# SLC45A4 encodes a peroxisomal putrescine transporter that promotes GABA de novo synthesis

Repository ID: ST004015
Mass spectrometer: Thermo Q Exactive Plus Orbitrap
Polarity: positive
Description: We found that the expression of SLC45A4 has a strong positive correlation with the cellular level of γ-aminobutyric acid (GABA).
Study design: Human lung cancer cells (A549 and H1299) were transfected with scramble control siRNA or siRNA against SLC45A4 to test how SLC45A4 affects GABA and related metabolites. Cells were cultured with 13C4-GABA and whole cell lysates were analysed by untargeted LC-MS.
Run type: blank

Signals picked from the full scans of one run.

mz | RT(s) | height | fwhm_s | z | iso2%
255.254 | 11 | 3.1e5 | 2 | - | -
237.207 | 11 | 3.1e5 | 1 | - | -
104.071 | 11 | 2.9e5 | 5 | - | -
146.154 | 11 | 2.6e5 | 5 | - | -
198.123 | 11 | 2.5e5 | 5 | - | -
270.206 | 11 | 2.5e5 | 4 | - | -
360.179 | 11 | 2.5e5 | 3 | - | -
86.084 | 11 | 2.3e5 | 2 | - | -
267.217 | 11 | 2.0e5 | 2 | - | -
179.115 | 11 | 2.0e5 | 4 | - | -
74.097 | 11 | 2.5e8 | 3 | 1 | -
141.138 | 11 | 4.3e7 | 2 | 1 | -
115.123 | 11 | 3.5e7 | 3 | 1 | -
287.128 | 11 | 2.9e7 | 1 | 1 | 47
259.097 | 11 | 1.8e7 | 1 | 1 | 45
136.062 | 11 | 1.4e7 | 2 | 1 | -
143.154 | 11 | 1.4e7 | 3 | 1 | -
100.112 | 11 | 1.3e7 | 2 | 1 | -
75.100 | 11 | 1.1e7 | 3 | 1 | -
216.055 | 11 | 9.6e6 | 1 | 1 | 44
283.097 | 11 | 9.5e6 | 1 | 1 | 43
107.967 | 11 | 9.2e6 | 3 | - | -
202.040 | 11 | 9.0e6 | 1 | 1 | 40
311.128 | 11 | 8.5e6 | 1 | - | -
72.081 | 11 | 8.0e6 | 2 | 1 | 5
315.160 | 11 | 7.1e6 | 1 | 1 | 43
118.123 | 11 | 5.0e6 | 5 | 1 | -
155.118 | 11 | 4.9e6 | 3 | 1 | -
238.227 | 11 | 4.3e6 | 2 | 1 | -
231.066 | 11 | 3.8e6 | 1 | - | -
212.212 | 11 | 3.7e6 | 2 | 1 | -
339.160 | 11 | 3.6e6 | 1 | - | -
313.127 | 11 | 3.3e6 | 1 | - | -
188.024 | 11 | 3.3e6 | 1 | - | -
155.154 | 11 | 3.1e6 | 2 | 1 | 16
165.138 | 11 | 3.1e6 | 5 | - | -
244.086 | 11 | 3.0e6 | 2 | - | -
171.185 | 11 | 2.5e6 | 2 | 1 | -
376.061 | 11 | 2.4e6 | 1 | - | -
378.059 | 11 | 2.3e6 | 1 | - | -
242.071 | 11 | 2.3e6 | 1 | - | -
341.158 | 11 | 2.0e6 | 1 | - | -
192.944 | 11 | 2.0e6 | 2 | - | -
129.102 | 11 | 1.9e6 | 3 | - | -
109.076 | 11 | 1.7e6 | 2 | - | -
195.185 | 11 | 1.6e6 | 2 | 1 | -
211.180 | 11 | 1.6e6 | 2 | - | -
175.028 | 11 | 1.6e6 | 1 | - | -
190.022 | 11 | 1.4e6 | 1 | - | -
233.064 | 11 | 1.4e6 | 1 | - | -
313.144 | 11 | 1.3e6 | 1 | - | -
198.160 | 11 | 1.3e6 | 5 | - | -
285.113 | 11 | 1.2e6 | 1 | - | -
170.128 | 11 | 1.2e6 | 5 | - | -
226.987 | 11 | 1.2e6 | 2 | - | -
158.043 | 11 | 1.2e6 | 5 | - | -
200.023 | 11 | 1.1e6 | 5 | - | -
123.941 | 11 | 1.1e6 | 2 | - | -
302.137 | 11 | 9.6e5 | 3 | - | -
253.238 | 11 | 9.2e5 | 3 | - | -
258.077 | 11 | 9.0e5 | 1 | - | -
176.006 | 11 | 8.8e5 | 4 | - | -
197.128 | 11 | 8.5e5 | 2 | - | -
177.027 | 11 | 7.9e5 | 2 | - | -
193.170 | 11 | 7.9e5 | 5 | - | -
277.921 | 11 | 7.5e5 | 2 | - | -
209.165 | 11 | 7.1e5 | 5 | - | -
236.212 | 11 | 6.9e5 | 3 | - | -
279.254 | 11 | 6.9e5 | 2 | - | -
171.112 | 11 | 6.7e5 | 3 | - | -
170.165 | 11 | 6.4e5 | 5 | - | -
153.102 | 11 | 6.1e5 | 5 | - | -
194.114 | 11 | 5.9e5 | 2 | - | -
196.144 | 11 | 5.4e5 | 2 | - | -
229.962 | 11 | 5.1e5 | 1 | - | -
260.075 | 11 | 4.9e5 | 1 | - | -
148.993 | 11 | 4.6e5 | 2 | - | -
126.128 | 11 | 4.4e5 | 4 | - | -
250.201 | 11 | 4.4e5 | 4 | - | -
303.160 | 11 | 4.4e5 | 1 | - | -
275.128 | 11 | 4.3e5 | 1 | - | -
208.918 | 11 | 4.1e5 | 2 | - | -
234.196 | 11 | 3.9e5 | 3 | - | -
270.977 | 11 | 3.7e5 | 2 | - | -
366.171 | 11 | 3.6e5 | 1 | - | -
214.227 | 11 | 3.5e5 | 2 | - | -
168.113 | 11 | 3.3e5 | 2 | - | -
214.154 | 11 | 3.3e5 | 2 | - | -
128.143 | 11 | 3.2e5 | 4 | - | -
78.956 | 11 | 3.2e5 | 1 | - | -
274.133 | 11 | 3.2e5 | 2 | - | -
227.175 | 11 | 3.1e5 | 5 | - | -
295.934 | 11 | 2.8e5 | 1 | - | -
152.118 | 11 | 2.7e5 | 2 | - | -
186.124 | 11 | 2.5e5 | 3 | - | -
186.149 | 11 | 1.9e5 | 5 | - | -
87.092 | 11 | 1.8e7 | 2 | 1 | -
169.170 | 11 | 1.5e7 | 2 | 1 | -
144.982 | 11 | 7.3e6 | 1 | - | -
156.149 | 11 | 5.6e6 | 3 | 1 | -
128.953 | 11 | 5.2e6 | 2 | - | -
146.980 | 11 | 3.3e6 | 1 | - | -
137.107 | 11 | 3.2e6 | 3 | 1 | -
230.071 | 11 | 3.0e6 | 2 | - | -
279.158 | 11 | 2.6e6 | 5 | - | -
310.108 | 11 | 2.5e6 | 1 | 1 | 42
131.043 | 11 | 2.0e6 | 2 | - | -
223.191 | 11 | 1.7e6 | 3 | 1 | -
232.069 | 11 | 1.5e6 | 2 | - | -
149.013 | 11 | 1.4e6 | 1 | - | -
179.035 | 11 | 1.4e6 | 1 | - | -
273.113 | 11 | 1.4e6 | 2 | - | -
171.149 | 11 | 1.4e6 | 6 | - | -
286.108 | 11 | 1.4e6 | 1 | - | -
372.029 | 11 | 1.3e6 | 1 | - | -
246.085 | 11 | 1.2e6 | 1 | - | -
257.079 | 11 | 1.2e6 | 1 | - | -
251.223 | 11 | 1.1e6 | 2 | - | -
228.055 | 11 | 1.1e6 | 2 | - | -
247.093 | 11 | 9.9e5 | 5 | - | -
301.144 | 11 | 9.6e5 | 2 | - | -
338.139 | 11 | 8.6e5 | 2 | - | -
147.959 | 11 | 7.9e5 | 1 | - | -
246.102 | 11 | 7.7e5 | 1 | - | -
214.040 | 11 | 7.7e5 | 2 | - | -
267.967 | 11 | 7.4e5 | 1 | - | -
199.191 | 11 | 7.2e5 | 2 | - | -
151.011 | 11 | 6.8e5 | 1 | - | -
275.111 | 11 | 6.6e5 | 2 | - | -
206.046 | 11 | 6.3e5 | 2 | - | -
197.201 | 11 | 5.9e5 | 2 | - | -
232.936 | 11 | 5.8e5 | 2 | - | -
277.238 | 11 | 5.3e5 | 2 | - | -
332.279 | 11 | 5.3e5 | 4 | - | -
246.109 | 11 | 5.0e5 | 4 | - | -
218.071 | 11 | 4.7e5 | 1 | - | -
106.972 | 11 | 4.5e5 | 2 | - | -
249.207 | 11 | 4.5e5 | 2 | - | -
245.082 | 11 | 4.3e5 | 2 | - | -
152.948 | 11 | 4.2e5 | 2 | - | -
142.097 | 11 | 3.9e5 | 2 | - | -
281.126 | 11 | 3.9e5 | 2 | - | -
195.160 | 11 | 3.7e5 | 3 | - | -
286.216 | 11 | 3.6e5 | 4 | - | -
132.965 | 11 | 3.5e5 | 3 | - | -
239.127 | 11 | 3.5e5 | 2 | - | -
239.186 | 11 | 3.3e5 | 2 | - | -
103.087 | 11 | 3.2e5 | 3 | - | -
369.180 | 11 | 3.1e5 | 1 | - | -
204.055 | 11 | 2.8e5 | 2 | - | -
331.003 | 11 | 2.7e5 | 2 | - | -
388.211 | 11 | 2.6e5 | 2 | - | -
240.180 | 11 | 2.6e5 | 4 | - | -
436.341 | 11 | 2.5e5 | 3 | - | -
128.107 | 11 | 2.2e5 | 4 | - | -
300.997 | 12 | 6.0e5 | 1 | - | -
211.155 | 12 | 4.9e5 | 2 | - | -
324.073 | 12 | 4.4e5 | 1 | - | -
272.200 | 12 | 2.6e5 | 6 | - | -
168.025 | 13 | 2.9e5 | 1 | - | -
210.181 | 13 | 1.3e6 | 1 | - | -
154.118 | 13 | 9.4e5 | 1 | - | -
195.145 | 13 | 5.4e5 | 2 | - | -
362.899 | 13 | 4.8e5 | 1 | - | -
184.003 | 13 | 4.7e5 | 2 | - | -
94.046 | 13 | 3.0e5 | 2 | - | -
207.043 | 13 | 2.8e5 | 5 | - | -
237.946 | 13 | 2.7e5 | 2 | - | -
221.897 | 13 | 2.7e5 | 2 | - | -
219.899 | 13 | 2.6e5 | 1 | - | -
123.079 | 13 | 8.1e6 | 1 | - | -
82.053 | 13 | 4.9e5 | 1 | - | -
149.060 | 13 | 2.5e5 | 8 | - | -
256.154 | 13 | 1.4e6 | 3 | 1 | -
284.185 | 13 | 1.1e6 | 7 | - | -
322.185 | 13 | 5.9e5 | 12 | 1 | -
211.096 | 13 | 5.5e5 | 4 | - | -
262.164 | 13 | 4.3e5 | 5 | - | -
233.078 | 13 | 2.7e5 | 2 | - | -
228.123 | 13 | 2.6e5 | 4 | - | -
199.191 | 13 | 2.4e5 | 6 | - | -
124.087 | 14 | 3.6e7 | 2 | - | -
74.097 | 14 | 3.3e7 | 7 | 1 | -
98.072 | 14 | 6.0e5 | 2 | - | -
128.954 | 14 | 1.2e6 | 3 | - | -
304.248 | 14 | 7.7e5 | 10 | - | -
163.133 | 14 | 6.9e5 | 25 | - | -
102.092 | 14 | 6.3e5 | 42 | - | -
242.175 | 14 | 5.3e5 | 113 | - | -
234.133 | 14 | 4.8e5 | 11 | - | -
212.164 | 14 | 4.4e5 | 11 | - | -
180.159 | 14 | 4.3e5 | 19 | - | -
195.160 | 14 | 3.9e5 | 11 | - | -
199.144 | 14 | 2.9e5 | 5 | - | -
217.107 | 14 | 2.1e5 | 14 | - | -
137.107 | 15 | 1.8e6 | 6 | 1 | -
221.176 | 15 | 4.9e5 | 8 | - | -
388.211 | 15 | 4.8e5 | 12 | - | -
246.074 | 15 | 3.4e5 | 12 | - | -
128.118 | 15 | 5.7e6 | 7 | 1 | 1
341.148 | 15 | 2.0e5 | 10 | - | -
296.045 | 15 | 2.5e5 | 3 | - | -
341.103 | 15 | 2.2e5 | 3 | - | -
367.093 | 16 | 2.6e6 | 4 | 1 | -
180.109 | 16 | 2.4e6 | 21 | 1 | -
354.098 | 16 | 6.0e5 | 4 | - | -
309.040 | 16 | 5.2e5 | 4 | - | -
238.201 | 16 | 4.2e5 | 14 | - | -
281.127 | 16 | 3.4e5 | 10 | - | -
456.026 | 16 | 2.7e5 | 4 | - | -
382.129 | 16 | 2.2e5 | 4 | - | -
406.279 | 16 | 1.4e6 | 14 | - | -
429.015 | 16 | 2.0e5 | 4 | - | -
250.941 | 16 | 2.9e5 | 21 | - | -
252.939 | 16 | 2.6e5 | 35 | - | -
178.986 | 16 | 2.4e5 | 21 | - | -
407.283 | 17 | 2.8e5 | 15 | - | -
193.051 | 17 | 2.3e5 | 13 | - | -
360.180 | 18 | 5.5e5 | 82 | - | -
196.154 | 18 | 4.8e5 | 15 | - | -
135.102 | 20 | 4.6e5 | 42 | - | -
240.180 | 20 | 4.1e5 | 20 | - | -
152.128 | 20 | 2.8e5 | 35 | - | -
224.185 | 22 | 2.0e5 | 53 | - | -
222.170 | 22 | 9.2e5 | 248 | - | -
153.090 | 22 | 5.2e5 | 21 | - | -
309.040 | 23 | 3.9e5 | 6 | - | -
367.093 | 24 | 3.2e6 | 7 | 1 | -
456.026 | 24 | 2.9e5 | 6 | - | -
132.066 | 24 | 2.2e5 | 67 | - | -
382.129 | 24 | 2.0e5 | 6 | - | -
429.015 | 24 | 2.3e5 | 6 | - | -
269.966 | 25 | 6.5e5 | 27 | - | -
267.967 | 25 | 6.8e5 | 27 | - | -
189.019 | 25 | 6.3e5 | 33 | - | -
164.007 | 25 | 5.3e5 | 28 | - | -
191.018 | 25 | 2.9e5 | 32 | - | -
444.379 | 25 | 2.6e5 | 36 | - | -
206.046 | 26 | 2.6e6 | 25 | - | -
162.009 | 26 | 1.2e6 | 29 | - | -
294.978 | 26 | 4.9e5 | 24 | - | -
321.989 | 26 | 3.1e5 | 24 | - | -
323.987 | 26 | 2.7e5 | 26 | - | -
296.976 | 26 | 3.9e5 | 26 | - | -
181.032 | 26 | 1.3e6 | 20 | - | -
233.057 | 26 | 4.1e5 | 25 | - | -
117.114 | 27 | 1.1e6 | 25 | - | -
208.044 | 28 | 1.2e6 | 24 | - | -
179.035 | 30 | 3.9e6 | 26 | - | -
419.274 | 30 | 8.2e5 | 28 | - | -
88.113 | 30 | 2.8e5 | 46 | - | -
198.055 | 33 | 2.5e5 | 22 | - | -
182.077 | 33 | 2.8e5 | 23 | - | -
401.206 | 38 | 2.7e5 | 33 | - | -
104.107 | 40 | 2.9e5 | 19 | - | -
149.013 | 57 | 1.9e5 | 34 | - | -
343.153 | 69 | 1.9e5 | 68 | - | -
332.149 | 73 | 3.2e5 | 77 | - | -
173.078 | 76 | 2.8e5 | 32 | - | -
378.248 | 81 | 1.6e6 | 75 | - | -
893.275 | 82 | 2.2e5 | 8 | - | -
878.281 | 82 | 2.2e5 | 8 | - | -
804.262 | 82 | 4.4e5 | 8 | 1 | -
998.286 | 82 | 4.0e5 | 8 | 1 | -
891.276 | 82 | 3.3e5 | 9 | - | -
879.281 | 82 | 2.3e5 | 8 | 1 | 43
776.231 | 82 | 6.4e6 | 7 | 1 | 56
850.249 | 82 | 2.9e6 | 7 | 1 | 63
723.141 | 82 | 2.4e5 | 5 | 1 | -
663.452 | 82 | 2.4e5 | 6 | 1 | -
924.268 | 83 | 1.1e6 | 7 | 1 | 75
817.257 | 83 | 5.2e5 | 9 | 1 | 65
702.212 | 83 | 1.3e7 | 7 | 1 | 49
730.243 | 83 | 7.4e5 | 8 | 1 | 60
743.239 | 83 | 6.8e5 | 8 | 1 | 51
707.168 | 83 | 4.6e5 | 7 | 1 | 51
686.179 | 83 | 4.6e5 | 5 | 1 | 25
635.148 | 83 | 3.0e5 | 8 | - | -
708.511 | 83 | 2.5e5 | 5 | - | -
892.276 | 83 | 2.5e5 | 7 | - | -
782.186 | 83 | 2.3e5 | 7 | 1 | -
536.165 | 83 | 1.4e6 | 7 | - | -
612.162 | 83 | 9.0e5 | 6 | 1 | 28
669.220 | 83 | 6.7e5 | 8 | 1 | 42
659.224 | 83 | 2.2e5 | 8 | 1 | -
684.202 | 83 | 2.0e5 | 7 | 1 | -
538.145 | 84 | 9.3e5 | 6 | 1 | 25
537.148 | 84 | 5.1e5 | 5 | - | -
361.221 | 84 | 4.2e5 | 70 | - | -
568.191 | 84 | 3.7e5 | 6 | - | -
540.123 | 84 | 2.9e5 | 7 | 1 | -
781.187 | 84 | 2.8e5 | 6 | - | -
672.219 | 84 | 2.3e5 | 8 | 1 | -
554.175 | 84 | 2.7e7 | 7 | 1 | 31
628.194 | 84 | 2.1e7 | 7 | 1 | 41
582.206 | 84 | 1.8e6 | 8 | 1 | 30
83.061 | 84 | 1.8e6 | 289 | - | -
656.225 | 84 | 1.3e6 | 8 | 1 | 41
632.190 | 84 | 1.2e6 | 7 | 1 | -
559.131 | 84 | 1.1e6 | 8 | 1 | 30
680.479 | 84 | 1.1e6 | 7 | 1 | 12
633.149 | 84 | 8.3e5 | 8 | 1 | -
721.505 | 84 | 3.9e5 | 5 | 1 | -
610.183 | 84 | 3.2e5 | 6 | 1 | -
114.074 | 84 | 3.0e5 | 7 | - | -
569.191 | 84 | 2.3e5 | 7 | 1 | -
642.208 | 84 | 2.2e5 | 6 | - | -
537.166 | 84 | 5.8e5 | 6 | - | -
538.163 | 84 | 3.6e5 | 6 | 1 | -
575.105 | 84 | 3.4e5 | 9 | 1 | 43
614.140 | 84 | 2.6e5 | 7 | 1 | 37
263.031 | 84 | 2.5e5 | 31 | - | -
598.201 | 84 | 2.4e5 | 5 | - | -
480.157 | 85 | 1.8e7 | 7 | 1 | 24
371.101 | 85 | 2.5e6 | 7 | 1 | 19
462.146 | 85 | 9.0e5 | 9 | 1 | -
494.172 | 85 | 4.0e5 | 6 | 1 | 24
485.112 | 85 | 1.2e6 | 8 | 1 | 23
445.119 | 85 | 1.0e6 | 8 | 1 | 23
509.189 | 85 | 5.4e5 | 8 | - | -
190.071 | 85 | 4.7e5 | 7 | - | -
595.202 | 85 | 4.3e5 | 8 | 1 | 35
649.123 | 85 | 3.3e5 | 9 | - | -
379.251 | 85 | 3.2e5 | 75 | - | -
434.169 | 85 | 2.8e5 | 8 | 1 | -
281.049 | 85 | 2.8e5 | 7 | - | -
519.138 | 85 | 2.6e5 | 6 | 1 | 27
322.077 | 85 | 2.3e5 | 8 | - | -
463.130 | 85 | 3.9e6 | 7 | 1 | 25
297.082 | 85 | 1.0e6 | 7 | - | -
336.238 | 85 | 8.5e5 | 6 | 1 | -
482.137 | 85 | 2.3e5 | 5 | - | -
224.062 | 85 | 2.2e5 | 7 | - | -
298.081 | 85 | 2.2e5 | 7 | - | -
585.205 | 85 | 1.9e5 | 8 | 1 | -
308.206 | 85 | 5.1e6 | 6 | 1 | 2
389.111 | 85 | 3.5e6 | 6 | 1 | 18
223.063 | 85 | 1.6e6 | 7 | - | -
501.086 | 85 | 2.5e5 | 9 | - | -
373.080 | 85 | 2.2e5 | 6 | - | -
447.099 | 85 | 2.0e5 | 7 | - | -
406.138 | 86 | 4.8e6 | 6 | 1 | 17
508.188 | 86 | 1.3e6 | 8 | - | -
280.175 | 86 | 1.1e6 | 6 | - | -
291.180 | 86 | 1.0e6 | 6 | 1 | -
411.093 | 86 | 6.0e5 | 7 | 1 | -
355.069 | 86 | 4.7e5 | 7 | - | -
510.185 | 86 | 3.6e5 | 7 | - | -
225.060 | 86 | 2.0e5 | 7 | - | -
420.154 | 86 | 1.9e5 | 6 | - | -
313.162 | 86 | 3.4e5 | 6 | - | -
395.292 | 86 | 2.1e5 | 5 | - | -
398.241 | 87 | 4.0e5 | 6 | - | -
421.317 | 87 | 1.2e6 | 6 | 1 | -
376.258 | 87 | 6.1e5 | 6 | 1 | -
434.312 | 87 | 4.5e5 | 8 | - | -
332.119 | 87 | 3.8e5 | 6 | 1 | -
393.285 | 87 | 6.8e6 | 6 | 1 | -
408.117 | 88 | 1.9e5 | 6 | - | -
228.195 | 91 | 2.3e5 | 52 | - | -
109.101 | 92 | 3.9e5 | 5 | - | -
172.133 | 94 | 2.0e5 | 5 | - | -
251.185 | 95 | 3.3e5 | 81 | - | -
273.167 | 95 | 2.3e5 | 8 | - | -
183.032 | 95 | 2.4e5 | 21 | - | -
167.013 | 95 | 2.2e5 | 14 | - | -
210.170 | 96 | 3.0e5 | 86 | - | -
200.004 | 96 | 2.3e5 | 50 | - | -
215.125 | 96 | 3.7e5 | 8 | - | -
300.024 | 96 | 2.0e5 | 18 | - | -
222.055 | 96 | 1.3e7 | 38 | 1 | 1
282.013 | 96 | 1.4e6 | 18 | 1 | 16
226.048 | 96 | 3.2e5 | 21 | - | -
225.997 | 96 | 2.3e5 | 29 | - | -
255.980 | 96 | 2.3e5 | 15 | - | -
181.028 | 97 | 6.7e7 | 24 | 1 | -
165.051 | 97 | 3.1e7 | 29 | 1 | 14
140.002 | 97 | 1.1e7 | 23 | 1 | 1
206.077 | 97 | 6.0e6 | 44 | 1 | 14
323.040 | 97 | 4.2e6 | 18 | 1 | 13
199.001 | 97 | 3.3e6 | 255 | - | -
166.051 | 97 | 3.3e6 | 30 | 1 | 9
185.021 | 97 | 1.5e6 | 24 | - | -
200.996 | 97 | 1.3e6 | 255 | 1 | -
281.029 | 97 | 7.2e5 | 20 | - | -
440.002 | 97 | 6.7e5 | 14 | 1 | 15
154.005 | 97 | 5.0e5 | 23 | - | -
182.026 | 97 | 4.9e5 | 21 | - | -
297.007 | 97 | 3.7e5 | 18 | - | -
193.002 | 97 | 3.2e5 | 6 | - | -
480.978 | 97 | 2.7e5 | 20 | 1 | -
496.956 | 97 | 2.2e5 | 18 | - | -
239.019 | 97 | 2.2e5 | 73 | - | -
339.017 | 97 | 3.9e6 | 16 | 1 | -
297.991 | 97 | 3.1e6 | 16 | 1 | 2
124.024 | 97 | 1.5e6 | 25 | - | -
338.967 | 97 | 1.0e6 | 20 | - | -
98.975 | 97 | 8.1e5 | 21 | - | -
325.019 | 97 | 6.4e5 | 19 | - | -
455.980 | 97 | 4.9e5 | 12 | 1 | -
